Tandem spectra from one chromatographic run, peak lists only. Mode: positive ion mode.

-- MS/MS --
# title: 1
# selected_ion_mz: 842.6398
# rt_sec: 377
MZ Intensity
184.072 13
784.584 100
842.635 30

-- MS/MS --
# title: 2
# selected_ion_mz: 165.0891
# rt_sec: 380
MZ Intensity
67.059 7
77.042 8
81.075 4
107.052 10
119.082 3
122.072 5
129.071 3
137.097 14
165.092 100

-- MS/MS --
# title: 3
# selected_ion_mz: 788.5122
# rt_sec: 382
MZ Intensity
603.534 100
605.487 5
647.504 3
729.482 24

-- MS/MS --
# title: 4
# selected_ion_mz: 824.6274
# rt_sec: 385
MZ Intensity
184.073 17
227.130 4
507.370 6
509.383 13
523.363 5
525.386 5
551.496 4
601.524 5
619.522 6
619.547 3
766.574 100
771.609 9
789.625 10
807.624 8

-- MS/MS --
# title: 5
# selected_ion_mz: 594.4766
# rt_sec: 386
MZ Intensity
297.193 4
299.230 3
323.226 6
377.273 12
379.285 9
381.307 8
405.269 4
405.288 11
407.313 17
489.402 21
517.434 4
559.463 3
577.451 8
594.472 100

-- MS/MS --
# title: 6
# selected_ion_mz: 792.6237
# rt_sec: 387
MZ Intensity
184.073 100
526.327 4
605.549 12
606.554 16
607.557 72
651.534 37
734.571 55

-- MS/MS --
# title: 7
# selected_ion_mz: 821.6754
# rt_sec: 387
MZ Intensity
184.072 15
548.357 3
604.543 6
734.563 100
763.590 13
821.675 7

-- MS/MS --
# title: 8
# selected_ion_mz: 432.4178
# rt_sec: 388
MZ Intensity
69.072 2
83.087 2
137.096 8
138.099 4
164.084 4
165.091 100
166.094 58
167.097 4

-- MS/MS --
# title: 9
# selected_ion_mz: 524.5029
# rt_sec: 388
MZ Intensity
184.072 4
224.249 7
236.235 13
238.249 4
250.251 39
264.266 9
268.267 9
430.368 8
448.376 5
479.367 7
488.475 19
489.482 7
506.492 100
524.501 28

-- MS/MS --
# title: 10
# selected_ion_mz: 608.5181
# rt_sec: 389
MZ Intensity
95.093 2
207.137 5
289.290 11
307.284 11
417.381 5
429.373 11
445.368 84
446.369 6
591.463 9
608.520 100

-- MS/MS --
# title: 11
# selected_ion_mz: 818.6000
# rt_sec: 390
MZ Intensity
184.073 14
760.585 100

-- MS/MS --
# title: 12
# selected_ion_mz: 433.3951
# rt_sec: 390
MZ Intensity
57.077 1
69.069 1
83.088 1
97.103 1
119.081 2
137.096 2
138.099 1
164.082 1
165.091 20
166.094 25
167.066 1
167.094 8
391.361 2
433.394 100

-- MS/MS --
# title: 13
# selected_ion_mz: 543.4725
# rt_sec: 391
MZ Intensity
226.004 3
269.213 7
299.258 6
300.263 7
313.277 5
340.297 9
453.327 5
460.274 5
467.348 9
468.351 35
469.352 3
469.366 21
508.335 10
508.444 100

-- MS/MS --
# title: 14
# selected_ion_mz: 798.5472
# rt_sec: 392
MZ Intensity
125.002 1
162.955 1
184.073 14
363.288 1
491.372 1
525.370 1
613.546 1
615.477 1
738.431 1
738.464 1
738.503 1
739.466 15
763.634 1
798.543 100

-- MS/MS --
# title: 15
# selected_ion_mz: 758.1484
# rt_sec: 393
MZ Intensity
86.097 3
124.999 6
184.074 100

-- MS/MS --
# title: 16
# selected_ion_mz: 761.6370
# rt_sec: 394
MZ Intensity
86.098 3
125.000 7
184.073 100
185.076 37
759.147 6

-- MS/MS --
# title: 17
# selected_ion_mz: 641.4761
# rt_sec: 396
MZ Intensity
309.279 89
335.306 3
353.300 5
568.249 2
606.536 2
624.327 20
632.961 3
641.477 100

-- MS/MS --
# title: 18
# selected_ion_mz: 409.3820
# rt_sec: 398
MZ Intensity
95.088 3
133.103 4
147.120 4
149.023 21
150.028 14
175.151 3
189.162 3
191.182 3
229.197 5
271.244 3
313.287 4
391.413 4
392.287 18
409.383 100

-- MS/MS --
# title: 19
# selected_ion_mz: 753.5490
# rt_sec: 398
MZ Intensity
361.273 7
362.277 11
363.276 8
364.260 3
365.268 2
388.299 3
389.300 4
390.286 3
391.277 4
392.278 4
610.508 4
611.514 2
612.538 21
753.554 100

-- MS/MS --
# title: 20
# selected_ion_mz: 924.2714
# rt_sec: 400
MZ Intensity
223.064 2
267.002 2
281.050 6
297.076 1
341.021 8
355.070 28
371.102 21
415.037 2
429.090 21
445.119 11
503.105 4
519.140 2
889.235 8
924.271 100

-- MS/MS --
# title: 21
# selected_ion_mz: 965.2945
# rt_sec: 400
MZ Intensity
59.063 20
309.270 7
520.506 17
547.397 27
808.584 21
965.297 100

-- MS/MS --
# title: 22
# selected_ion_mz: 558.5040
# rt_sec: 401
MZ Intensity
258.212 8
285.247 4
286.247 22
287.247 21
311.256 18
312.266 24
313.264 16
369.089 6
523.461 100
523.485 6
541.466 17
558.501 71

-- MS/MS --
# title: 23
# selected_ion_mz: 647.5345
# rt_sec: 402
MZ Intensity
59.062 28
549.493 5
647.528 100

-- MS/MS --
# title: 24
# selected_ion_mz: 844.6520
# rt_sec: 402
MZ Intensity
184.073 12
786.600 100
844.649 21

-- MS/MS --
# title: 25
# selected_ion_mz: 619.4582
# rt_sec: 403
MZ Intensity
264.265 8
309.280 100
353.270 5
561.451 3
619.451 42

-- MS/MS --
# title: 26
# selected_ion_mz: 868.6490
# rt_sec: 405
MZ Intensity
184.072 10
309.273 2
313.141 2
556.483 4
577.522 3
683.596 42
791.602 2
808.587 11
810.601 100
833.588 3
833.651 6

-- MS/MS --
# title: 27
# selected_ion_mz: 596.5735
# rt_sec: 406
MZ Intensity
263.237 8
299.222 57
325.237 50
353.268 40
379.282 100
381.304 10
407.317 28
409.329 18
435.346 14
463.378 10
491.410 30
519.442 69
561.480 12
596.568 15

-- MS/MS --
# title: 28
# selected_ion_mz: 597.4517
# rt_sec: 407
MZ Intensity
59.063 99
299.216 21
300.225 22
309.278 100
325.240 22
326.245 34
353.267 25
354.275 18
379.287 50
380.290 68
382.302 20
492.418 35
520.445 54
580.482 18

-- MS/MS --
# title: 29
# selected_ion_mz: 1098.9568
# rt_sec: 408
MZ Intensity
523.466 8
558.504 20
559.501 7
560.503 100
561.454 10
577.558 9
577.580 23
594.580 7
595.584 14
901.672 6
919.685 5
1063.726 57
1081.734 64
1098.960 47

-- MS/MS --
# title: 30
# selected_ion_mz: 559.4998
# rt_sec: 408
MZ Intensity
283.226 5
284.230 9
285.236 14
286.235 8
313.274 8
314.275 13
315.280 9
316.285 5
341.292 4
522.453 8
523.464 9
524.468 100
542.469 5
559.496 45

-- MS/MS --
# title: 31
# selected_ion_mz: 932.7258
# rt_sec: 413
MZ Intensity
275.204 2
293.213 7
465.355 2
587.478 4
605.475 19
641.459 3
659.437 7
659.462 10
879.672 3
881.695 3
897.677 22
915.663 3
915.708 5
932.716 100

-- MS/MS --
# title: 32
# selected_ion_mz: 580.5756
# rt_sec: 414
MZ Intensity
59.064 13
233.195 49
307.221 10
313.276 91
335.252 10
337.273 16
339.294 10
517.462 50
545.459 100
547.473 10
548.486 19
562.517 29
563.469 50
563.518 13

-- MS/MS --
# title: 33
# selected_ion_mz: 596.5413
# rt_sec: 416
MZ Intensity
271.248 8
297.211 12
323.223 13
353.263 8
379.285 9
381.292 9
383.313 10
407.316 26
409.335 34
435.351 9
491.412 50
561.499 28
579.463 18
596.534 100

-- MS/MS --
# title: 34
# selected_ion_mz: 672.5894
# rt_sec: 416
MZ Intensity
377.268 14
381.299 33
383.315 100
495.440 14
549.489 51
567.500 8
587.467 33
590.477 8
610.425 9
610.453 11
637.538 19
655.469 12
655.505 10
655.544 28

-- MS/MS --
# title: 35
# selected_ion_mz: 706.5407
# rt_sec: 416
MZ Intensity
184.073 4
269.225 5
293.224 4
361.276 14
385.271 16
493.250 4
549.316 6
565.515 6
605.379 21
661.435 69
671.485 6
671.539 6
689.511 4
706.536 100

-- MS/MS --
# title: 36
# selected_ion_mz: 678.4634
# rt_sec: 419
MZ Intensity
88.114 4
437.193 6
493.253 12
537.528 7
549.299 5
549.332 4
573.473 13
605.359 10
605.385 14
661.444 100
678.459 3

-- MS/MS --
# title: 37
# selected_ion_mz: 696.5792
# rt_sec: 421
MZ Intensity
279.231 6
383.316 26
397.285 2
397.299 4
409.329 7
423.308 34
521.463 4
563.466 2
581.542 23
591.497 54
614.474 9
614.499 3
679.545 18
696.573 100

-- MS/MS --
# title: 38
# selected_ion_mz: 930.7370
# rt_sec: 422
MZ Intensity
309.279 60
411.314 4
503.393 3
595.421 9
601.455 3
615.435 3
631.441 8
631.553 3
788.606 8
895.635 7
895.688 100
912.720 6
913.676 8
913.706 4

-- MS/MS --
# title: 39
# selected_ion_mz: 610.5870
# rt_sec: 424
MZ Intensity
59.064 3
311.258 13
312.263 22
313.265 18
314.280 2
337.273 9
338.278 25
339.282 20
574.493 3
575.496 100
593.504 23

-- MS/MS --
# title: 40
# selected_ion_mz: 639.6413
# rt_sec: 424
MZ Intensity
88.113 24
264.270 6
453.119 5
454.135 4
509.184 6
510.194 18
534.502 5
534.530 10
552.533 3
566.253 15
604.544 3
622.315 100
622.409 4
639.640 48

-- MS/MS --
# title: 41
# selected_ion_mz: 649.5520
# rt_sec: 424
MZ Intensity
59.064 22
135.123 1
353.269 1
353.284 1
354.268 4
377.263 1
378.262 3
408.312 1
408.329 1
572.475 3
572.491 1
649.550 100

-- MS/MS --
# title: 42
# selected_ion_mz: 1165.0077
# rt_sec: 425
MZ Intensity
573.486 3
574.518 100
613.479 88
1165.009 76

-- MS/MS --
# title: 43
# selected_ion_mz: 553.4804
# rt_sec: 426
MZ Intensity
252.267 4
264.268 34
265.272 32
282.280 4
283.284 5
517.514 8
534.519 4
534.539 3
535.525 100

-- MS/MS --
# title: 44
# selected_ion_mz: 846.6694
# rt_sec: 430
MZ Intensity
184.073 33
467.372 24
547.471 25
549.486 46
573.482 16
575.505 84
601.524 21
613.491 14
661.603 85
705.579 37
788.612 100
811.624 94
828.647 26
829.622 15

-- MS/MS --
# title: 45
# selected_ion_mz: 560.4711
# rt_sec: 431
MZ Intensity
285.243 18
286.245 32
287.248 19
313.272 16
314.277 30
315.279 25
523.466 2
524.473 9
525.478 100
543.489 9
560.469 11

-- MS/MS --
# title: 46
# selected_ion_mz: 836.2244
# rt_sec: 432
MZ Intensity
223.060 25
341.017 20
355.071 100
357.064 51
371.084 21
371.109 62
372.107 43
373.101 24
429.089 33
430.087 33
431.083 53
445.115 32
446.128 34
447.114 50

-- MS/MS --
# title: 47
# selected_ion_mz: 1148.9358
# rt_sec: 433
MZ Intensity
261.220 8
285.239 4
313.274 17
335.257 9
515.412 30
523.483 5
532.437 16
558.508 4
573.488 40
591.498 23
606.316 5
608.528 100
617.512 5
634.539 17

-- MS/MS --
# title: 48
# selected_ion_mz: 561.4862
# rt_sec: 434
MZ Intensity
285.245 8
286.245 17
287.248 18
288.249 10
313.275 11
314.275 18
315.277 18
316.284 14
524.463 4
524.484 2
525.477 10
526.482 83
544.493 6
561.491 100

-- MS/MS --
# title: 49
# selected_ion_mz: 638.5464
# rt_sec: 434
MZ Intensity
223.051 3
271.208 3
279.113 5
335.174 4
339.281 2
453.120 5
509.184 26
565.246 14
603.516 7
621.311 100
621.519 6
638.551 10

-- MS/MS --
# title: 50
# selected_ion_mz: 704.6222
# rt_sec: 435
MZ Intensity
88.113 100
184.072 56
185.069 8
313.261 10
327.298 17
364.260 4
409.317 4
589.512 5
605.315 5
644.435 24
687.491 15
687.568 15

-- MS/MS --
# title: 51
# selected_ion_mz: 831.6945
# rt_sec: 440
MZ Intensity
125.000 1
184.073 22
533.380 1
534.381 1
575.383 1
673.476 1
813.613 2
813.676 2
813.706 1
814.599 1
814.646 1
831.689 100

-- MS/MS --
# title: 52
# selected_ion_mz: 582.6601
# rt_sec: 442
MZ Intensity
165.093 10
245.227 6
283.224 5
285.239 31
309.227 5
311.258 39
337.271 28
339.286 9
515.470 5
547.468 100
549.484 9
565.484 8
565.509 7
565.530 3

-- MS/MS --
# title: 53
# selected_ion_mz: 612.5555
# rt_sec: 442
MZ Intensity
311.257 9
312.262 34
313.264 22
339.289 16
340.293 32
341.295 24
576.503 4
577.509 100
595.519 12
612.549 59

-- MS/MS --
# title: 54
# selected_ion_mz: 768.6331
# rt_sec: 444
MZ Intensity
213.112 9
362.274 7
363.277 4
469.348 12
477.366 8
495.369 27
533.419 6
575.504 8
577.521 65
579.539 11
627.533 29
733.598 55
751.579 9
768.625 100

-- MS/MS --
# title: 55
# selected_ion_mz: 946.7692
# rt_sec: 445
MZ Intensity
293.211 7
601.518 7
604.603 10
615.498 14
617.510 19
629.483 30
631.493 23
787.586 5
893.717 10
911.691 11
911.735 47
928.732 8
929.732 16
946.760 100

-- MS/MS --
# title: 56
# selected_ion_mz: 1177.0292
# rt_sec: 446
MZ Intensity
311.258 15
313.274 15
337.273 10
339.290 14
549.487 43
567.498 4
575.503 45
584.526 27
593.515 10
610.541 100
1177.030 16

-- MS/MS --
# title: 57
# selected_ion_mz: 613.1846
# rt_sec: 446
MZ Intensity
311.258 5
312.263 9
313.271 21
314.277 32
315.280 25
337.273 11
338.278 31
339.282 29
340.291 14
341.297 10
577.510 100
578.512 29
595.521 8
613.183 10

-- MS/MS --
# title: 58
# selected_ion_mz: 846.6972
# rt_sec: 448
MZ Intensity
283.262 5
309.281 7
491.378 6
531.398 4
547.402 8
549.414 6
549.489 4
573.482 5
597.474 3
601.523 8
661.613 100
811.651 10
828.671 3
846.687 88

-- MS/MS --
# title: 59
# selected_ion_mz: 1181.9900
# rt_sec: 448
MZ Intensity
588.518 3
589.481 27
615.495 100
1181.994 15

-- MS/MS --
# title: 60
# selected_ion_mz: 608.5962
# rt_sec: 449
MZ Intensity
311.257 13
328.085 11
337.276 11
383.139 12
384.141 11
439.203 17
440.206 27
495.264 36
496.270 100
520.510 37
551.336 11
552.334 75
573.488 28
575.503 12

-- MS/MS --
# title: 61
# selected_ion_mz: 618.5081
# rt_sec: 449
MZ Intensity
236.238 9
262.254 10
264.269 6
288.243 1
313.278 1
314.287 2
360.256 2
570.561 3
582.561 8
600.567 52
601.523 2
618.505 100

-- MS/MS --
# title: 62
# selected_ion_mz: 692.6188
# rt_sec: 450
MZ Intensity
83.086 6
100.113 41
319.195 19
320.201 21
321.213 2
375.220 9
376.227 15
463.376 3
577.522 30
631.464 4
632.450 13
632.468 22
675.537 9
692.618 100

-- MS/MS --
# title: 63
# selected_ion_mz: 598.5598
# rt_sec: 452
MZ Intensity
299.259 24
311.259 28
313.275 4
325.274 4
327.291 29
339.290 25
563.504 100
581.515 7

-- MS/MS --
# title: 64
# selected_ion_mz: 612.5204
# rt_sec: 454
MZ Intensity
313.273 8
314.278 13
315.279 8
337.273 5
338.277 12
339.281 10
353.268 3
507.440 5
575.505 2
576.506 7
577.511 100
595.521 4

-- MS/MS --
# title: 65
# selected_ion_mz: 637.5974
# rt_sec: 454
MZ Intensity
245.227 2
263.238 5
264.242 4
265.253 2
337.273 47
338.277 51
339.289 50
340.293 52
528.488 3
601.520 4
602.521 100
620.532 27

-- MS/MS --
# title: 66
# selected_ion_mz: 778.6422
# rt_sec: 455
MZ Intensity
463.378 12
479.337 9
489.391 26
491.402 10
505.350 12
519.445 11
547.464 15
573.493 27
601.520 24
603.532 22
658.495 11
718.500 20
743.619 100
761.634 23

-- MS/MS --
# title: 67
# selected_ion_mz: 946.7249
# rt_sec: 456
MZ Intensity
604.602 63
615.501 21
617.510 35
622.613 15
629.474 35
631.487 25
633.495 17
647.477 18
875.701 16
877.732 16
893.719 58
911.727 100
928.706 90
929.725 20

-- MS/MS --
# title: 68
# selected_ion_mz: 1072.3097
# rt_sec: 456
MZ Intensity
281.053 5
341.022 6
355.069 18
371.100 12
429.090 12
445.117 13
503.110 5
519.139 4
577.121 1
593.167 2
1021.258 1
1037.255 8
1037.288 4
1072.309 100

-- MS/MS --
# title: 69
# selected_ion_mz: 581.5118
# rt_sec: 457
MZ Intensity
236.235 9
251.257 16
265.273 12
299.258 20
313.277 21
325.277 13
327.292 14
337.267 14
338.278 18
339.290 17
545.548 14
563.512 100
563.559 42
581.520 57

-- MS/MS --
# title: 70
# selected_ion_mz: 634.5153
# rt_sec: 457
MZ Intensity
163.146 10
261.220 16
287.244 21
313.270 22
335.259 11
337.274 48
339.294 47
546.533 11
599.505 69
599.535 9
601.506 21
616.561 12
617.510 100
634.513 51

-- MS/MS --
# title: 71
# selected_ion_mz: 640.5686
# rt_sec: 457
MZ Intensity
337.277 6
339.287 9
340.286 14
341.295 16
342.302 13
380.274 6
563.490 5
603.520 15
604.528 16
605.528 100
605.567 6
623.312 5
623.535 18
640.560 99

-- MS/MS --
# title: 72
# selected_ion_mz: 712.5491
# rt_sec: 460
MZ Intensity
283.227 5
285.243 5
311.258 5
313.273 7
337.273 4
415.280 6
415.319 4
439.339 7
489.393 47
521.457 100
523.382 6
525.398 11
677.553 9
695.559 12

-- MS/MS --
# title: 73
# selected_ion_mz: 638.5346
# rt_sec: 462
MZ Intensity
337.268 7
338.278 8
339.284 12
340.294 11
341.269 9
341.292 10
379.283 8
407.315 9
533.457 12
561.484 5
602.525 6
603.525 100
621.310 14
621.537 19

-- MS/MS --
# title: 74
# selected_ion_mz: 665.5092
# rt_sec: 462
MZ Intensity
339.292 3
340.296 5
341.297 4
365.302 6
366.304 3
478.400 4
553.332 3
588.502 6
629.543 3
630.544 11
647.557 4
648.554 11
648.588 2
665.512 100

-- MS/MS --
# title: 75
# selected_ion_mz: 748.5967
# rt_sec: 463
MZ Intensity
161.133 8
449.337 10
451.286 9
451.342 16
475.328 11
475.355 5
477.347 7
503.367 8
525.395 57
549.487 7
573.490 14
601.515 23
607.565 100
731.587 11

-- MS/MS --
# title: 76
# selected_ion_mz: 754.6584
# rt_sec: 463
MZ Intensity
437.369 30
439.376 28
463.378 29
465.395 100
481.347 16
493.421 21
519.442 23
547.471 34
549.486 17
551.502 14
575.503 57
577.514 57
719.612 44
737.625 26

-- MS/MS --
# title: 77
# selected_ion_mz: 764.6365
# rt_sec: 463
MZ Intensity
253.250 2
263.243 2
465.312 2
465.358 6
466.358 4
467.333 4
467.363 5
491.356 13
493.384 6
575.503 15
579.532 100
603.518 3
729.604 3

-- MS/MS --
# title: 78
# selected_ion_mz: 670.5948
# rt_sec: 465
MZ Intensity
88.115 7
102.094 5
102.129 3
239.237 6
313.276 5
385.272 5
386.276 2
397.294 36
439.363 4
467.419 4
495.438 3
523.473 16
551.499 100
652.599 5

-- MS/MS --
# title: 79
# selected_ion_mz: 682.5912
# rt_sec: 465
MZ Intensity
74.098 13
310.167 31
384.202 13
440.194 14
495.263 9
496.254 9
497.268 11
551.511 23
553.335 18
608.392 8
609.396 34
646.594 11
664.617 36
665.459 100

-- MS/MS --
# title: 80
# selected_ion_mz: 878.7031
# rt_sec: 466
MZ Intensity
547.473 100
549.481 22
561.447 24
563.464 40
577.518 27
587.473 56
589.485 56
605.549 27
615.501 52
617.507 20
825.679 31
843.641 19
843.708 77
861.714 41

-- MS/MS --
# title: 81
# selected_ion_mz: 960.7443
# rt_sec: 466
MZ Intensity
264.269 3
575.501 3
600.609 2
601.518 13
618.616 13
627.461 4
629.476 3
849.703 2
891.706 9
909.721 5
925.716 3
942.722 15
943.728 2
960.748 100

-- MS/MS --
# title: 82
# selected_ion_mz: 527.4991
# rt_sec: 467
MZ Intensity
71.089 4
85.103 5
127.141 3
285.239 86
509.494 100
527.498 57

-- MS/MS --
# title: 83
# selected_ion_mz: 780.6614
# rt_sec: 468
MZ Intensity
463.377 19
465.397 40
491.412 57
507.369 26
519.441 29
547.469 26
551.498 13
573.495 13
575.505 46
577.515 20
601.526 21
603.532 26
745.630 100
763.628 34

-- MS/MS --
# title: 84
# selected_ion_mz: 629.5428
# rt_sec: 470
MZ Intensity
354.273 11
355.275 19
356.279 14
357.291 6
358.295 7
384.315 10
385.322 8
410.327 8
411.343 7
412.342 11
523.464 13
524.467 36
577.519 14
629.546 100

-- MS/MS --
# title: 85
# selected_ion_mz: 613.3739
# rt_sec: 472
MZ Intensity
265.254 2
313.274 62
314.278 52
339.290 59
340.294 55
577.520 23
578.521 100
595.530 2
596.533 11

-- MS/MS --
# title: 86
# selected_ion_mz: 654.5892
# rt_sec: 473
MZ Intensity
354.273 15
355.281 33
356.289 44
357.290 31
379.284 13
380.289 27
381.295 37
382.304 52
383.306 45
408.318 33
409.322 33
548.475 23
549.478 100
577.508 48

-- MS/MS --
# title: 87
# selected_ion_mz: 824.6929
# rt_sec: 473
MZ Intensity
397.369 11
495.443 14
533.416 23
549.483 20
551.505 18
561.454 10
575.500 9
579.536 11
589.477 9
683.596 100
789.657 29
807.621 10
807.665 8
824.688 86

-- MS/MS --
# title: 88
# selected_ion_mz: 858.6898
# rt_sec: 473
MZ Intensity
223.135 3
493.383 2
541.394 3
549.493 2
559.402 31
561.417 23
575.494 3
601.514 18
601.539 4
771.624 2
823.610 5
841.638 3
841.665 3
858.677 100

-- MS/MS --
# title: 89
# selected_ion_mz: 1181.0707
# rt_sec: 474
MZ Intensity
309.278 7
310.280 7
313.276 25
339.292 18
551.499 67
569.453 5
577.520 99
586.503 7
586.538 26
595.544 6
612.558 100
1145.780 6
1163.815 8
1181.067 22

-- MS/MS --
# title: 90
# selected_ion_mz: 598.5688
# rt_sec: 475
MZ Intensity
137.127 3
311.249 3
312.260 11
313.274 31
315.285 6
325.248 5
325.275 26
339.281 8
340.286 8
369.093 3
563.509 100
580.528 23
581.432 3
581.543 18

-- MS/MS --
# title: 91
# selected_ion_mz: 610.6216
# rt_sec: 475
MZ Intensity
147.122 3
239.240 3
311.259 12
313.275 47
337.274 49
339.290 16
575.502 100
577.526 4
593.505 2

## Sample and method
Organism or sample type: Homo sapiens
Time: 7 days
Method: positive ion mode
Dose: 1 uM
Material: white adipose tissue
Project: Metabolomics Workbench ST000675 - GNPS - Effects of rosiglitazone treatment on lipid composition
